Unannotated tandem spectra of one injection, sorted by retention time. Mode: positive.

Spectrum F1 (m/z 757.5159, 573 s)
strong (>30%): 757.517
medium (5-30%): 186.124 755.455 175.135 198.976 389.246 755.206 390.253
weak (<5%): 720.714 115.078 215.151 428.172 256.123 433.234 621.438 159.154 244.851 391.269 755.508 405.260 157.126 575.399 693.744 162.997 506.326 561.428 686.361 259.016 374.233 378.316 650.484 739.290 353.311 418.858 487.329 196.954

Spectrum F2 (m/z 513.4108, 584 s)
strong (>30%): 513.411
weak (<5%): 467.381 109.103 511.378 448.434 510.850 408.794 186.917 95.084 205.201 469.374 222.135 441.415 473.427 178.006 289.281 345.239 443.121 132.060 153.087 51.030 231.093 433.383 274.271 289.308 329.158 391.089 224.014 343.270 475.389 215.131 256.266 235.115 375.407 448.383 213.008

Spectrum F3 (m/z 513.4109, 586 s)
strong (>30%): 513.411
medium (5-30%): 256.259 457.333 283.255 184.886 373.232 91.056 271.182 473.795 120.988 470.389 476.807 425.376 286.819 467.393 150.938 131.032 358.351 417.374 377.200 165.095 239.036 263.018 371.263 344.265 469.364 200.133 268.110 511.409 158.963 197.781 140.959 269.962 310.838 367.294 452.184

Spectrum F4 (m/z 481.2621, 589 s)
strong (>30%): 481.262
medium (5-30%): 172.093 479.243 101.062 315.183 109.101 242.851 213.104
weak (<5%): 435.225 149.133 158.072 245.231 326.911 176.149 293.158 439.134 210.102 189.046 207.194 209.193 284.812 437.328 449.390 177.166 186.113 187.037 254.099 301.139 464.259 151.111 392.820 433.379 441.317 175.030 466.421 205.047

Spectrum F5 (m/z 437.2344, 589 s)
strong (>30%): 437.235
medium (5-30%): 435.221 184.886 268.120 93.067 165.115 173.091 185.891 186.105 135.081 198.074 270.331 172.100 362.207 141.129 307.235 227.080 162.997 305.150 109.103
weak (<5%): 435.312 159.085 190.176 279.909 357.193 391.395 307.125 221.114 396.414 289.291 237.183 258.198 394.405 207.214 287.280 158.073

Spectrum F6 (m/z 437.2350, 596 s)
strong (>30%): 437.235
medium (5-30%): 95.082 111.120 435.223 301.142 123.121 93.071 172.094 177.166 163.154 302.949 435.419 71.887 323.241 361.152 347.329 158.078 265.137 240.082 335.324 109.097 396.224 149.092 174.019 198.016 207.217 239.054 293.278 326.836 153.126
weak (<5%): 232.050 207.042 156.023 405.140 420.385 305.880

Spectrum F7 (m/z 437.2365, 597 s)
strong (>30%): 437.234
medium (5-30%): 184.888 420.385 151.150 148.983 87.043 162.994 95.084 212.246 90.978 192.034 213.115 198.136 392.210 211.997 273.149 144.058 155.066 255.309 324.171 330.873 435.261 184.976 418.756 169.988 149.126 291.117 137.138 347.214 382.811 232.219 275.223 349.236 110.059 123.117 267.082

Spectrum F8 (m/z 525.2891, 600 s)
strong (>30%): 525.288
medium (5-30%): 523.402 148.979 184.894 109.103 209.153 260.907 217.112 364.184 146.865 194.082 243.097 226.948 267.060 337.245 233.095 388.190 174.063
weak (<5%): 254.105 155.034 249.125 523.585 190.906 522.180 242.902 320.310 397.340 468.350 107.964 283.264 327.267 496.827 201.088 479.256 153.129 194.188

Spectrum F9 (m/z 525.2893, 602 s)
strong (>30%): 525.287
medium (5-30%): 137.133 523.272 479.253 90.978 283.251 114.073 109.103 307.279 227.062 184.883 523.448 387.253 186.111 252.877 97.064 481.340 523.348 196.101 468.389 182.900 219.173 158.959 474.431 318.211 376.174 466.227
weak (<5%): 117.084 213.217 289.251 407.376 185.019 192.152 427.515 166.993 329.204

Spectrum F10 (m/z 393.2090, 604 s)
strong (>30%): 393.209
medium (5-30%): 134.096 323.257 391.298 265.163 249.191 77.041 391.246 391.349 164.156 149.028 81.069 106.083 167.032 178.046 138.071 283.961 347.284 107.084 109.099 375.365 205.187 357.343 125.096 135.117 179.141 152.081 184.883 163.078 264.228 299.244 306.868 125.154 188.090 327.249 326.096

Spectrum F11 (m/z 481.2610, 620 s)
strong (>30%): 481.261
medium (5-30%): 172.098 447.411 148.983 157.105 225.149 229.110 353.281 216.094 231.097 319.165 210.114 437.357 165.166 463.413 213.106 363.293 243.125 435.339 438.217 479.458
weak (<5%): 240.266 293.169 314.185 421.351 434.236 453.360 479.245 233.153 479.297 135.114 229.149 232.152 234.737 419.183 298.118

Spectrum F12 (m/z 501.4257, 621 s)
strong (>30%): 501.426
medium (5-30%): 498.401 499.363 499.457 363.358 272.319 132.042 327.306 499.396 161.066 457.357 158.103 304.158 149.148 261.058 346.352 457.392 158.076 458.398 109.099 319.187 411.358 439.321 329.313 333.271 441.223 258.160 279.148 291.123 399.304 462.022 243.057 379.295 407.400 305.271 460.413

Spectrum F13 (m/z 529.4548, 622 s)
strong (>30%): 529.456
medium (5-30%): 527.446 485.426 168.107 200.972 510.186 272.158 313.287 145.071 246.150 357.321 215.178 513.459 178.117 365.422 419.314 304.251 95.026 486.430 372.328 485.497 193.082 352.811 527.294 485.378 459.219 211.051 348.237 163.106 251.033 329.125 484.402 435.239 459.458 483.419 487.419

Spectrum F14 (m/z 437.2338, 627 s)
strong (>30%): 437.236
medium (5-30%): 172.096 435.282 270.309 435.217 98.973 163.003 326.947 268.218 302.994 90.978 183.062 95.082 96.089 272.148 271.123 286.704 271.303 297.189 91.050 233.038 186.146 201.088 309.171 349.199 223.004 189.169 243.280 186.111 397.261 419.217 307.140 410.174 356.217 356.435 371.214

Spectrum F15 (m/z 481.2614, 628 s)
strong (>30%): 481.263
medium (5-30%): 355.748 168.086 461.447 274.982 139.108 228.172 298.345 144.990 343.218 174.998 255.068 148.991 435.169 479.264 286.166 272.122 273.156 479.476 193.193 167.011 280.142 295.297 345.167 352.793 415.323 177.121 373.231 315.197 315.151 402.245 479.202
weak (<5%): 345.247 378.193 401.241 301.263

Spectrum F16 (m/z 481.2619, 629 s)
strong (>30%): 481.263
medium (5-30%): 343.224 95.086 277.102 387.258 162.992 226.165 245.116 107.049 327.219 200.240 275.091 327.159 315.179 437.220 226.969 186.887 357.227 147.123 205.105 153.028 186.110 254.275 172.088 413.295 180.097 317.123 149.100 163.144 184.976 345.206 383.212 415.395 158.078 479.233 181.080

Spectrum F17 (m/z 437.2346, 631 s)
strong (>30%): 437.236
medium (5-30%): 184.890 186.219 347.396 202.149 98.921 109.099 162.996 133.097 80.948 156.140 306.224 172.099 177.010 158.088 274.076 405.136 123.116 324.909 330.320 407.276 321.296 390.185 169.082 185.883 253.888 371.248 409.135 321.168 231.063 435.281 156.105 200.122 202.113 205.052 230.986

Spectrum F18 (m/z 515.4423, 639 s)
strong (>30%): 515.440
medium (5-30%): 513.419 327.279 191.970 302.078 475.930 287.179 149.129 433.280 203.987 303.818 231.012 195.056 257.059 513.460 151.106 233.007 473.355 147.092 196.068 211.043 263.008 283.134 70.105 237.015 395.290 213.237 271.126 403.202 433.218 189.050 406.213 458.359 471.358 95.096 201.040

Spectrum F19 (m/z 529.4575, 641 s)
strong (>30%): 529.461
medium (5-30%): 526.291 527.440 311.194 371.255 461.057 526.117 163.004 87.041 238.943 388.839 525.447 456.068 67.886 397.281 527.294 203.179 273.172 326.307 175.093 311.120 427.280 526.495 373.192 468.260 469.379 172.091 483.374 486.381 442.175 481.240 391.254 455.398 527.513 204.126 481.484

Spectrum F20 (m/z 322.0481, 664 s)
strong (>30%): 308.032 278.022 260.011 290.022 322.047
medium (5-30%): 245.996 248.011 227.985 230.001 215.035 309.035 230.984 183.008 215.984 172.096 216.020 291.025 261.005 201.020 251.127 186.010 233.045 279.023
weak (<5%): 167.014 153.981 197.975

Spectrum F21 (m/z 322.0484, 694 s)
strong (>30%): 308.032 278.022 260.011 290.022 322.047 227.985
medium (5-30%): 245.995 215.035 248.011 230.000 201.017 230.984 172.096 153.982 186.008 309.036 183.007
weak (<5%): 261.003 216.018 261.008 291.024 215.986

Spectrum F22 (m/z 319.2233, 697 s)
strong (>30%): 278.022 308.032 260.011 290.022
medium (5-30%): 245.997 248.011 227.986 215.034 230.000 233.045 201.021 153.981 186.007 216.015 183.005 215.988 260.999 230.986
weak (<5%): 278.073 317.113

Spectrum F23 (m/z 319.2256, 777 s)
strong (>30%): 308.034 278.022 290.023 260.012 245.997
medium (5-30%): 227.985 248.014 215.034 186.010 230.000 197.974 216.019 260.996 167.013 201.020 197.026
weak (<5%): 215.988 230.987 213.019 217.999 199.989 232.971 186.111

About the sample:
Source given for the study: environmental samples
Acquired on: maXis
Study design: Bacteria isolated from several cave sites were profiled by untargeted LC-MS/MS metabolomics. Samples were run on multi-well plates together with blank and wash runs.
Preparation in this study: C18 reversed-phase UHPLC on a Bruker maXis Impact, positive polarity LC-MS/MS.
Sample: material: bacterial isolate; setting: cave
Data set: Cave Bacteria Metabolic Profiling
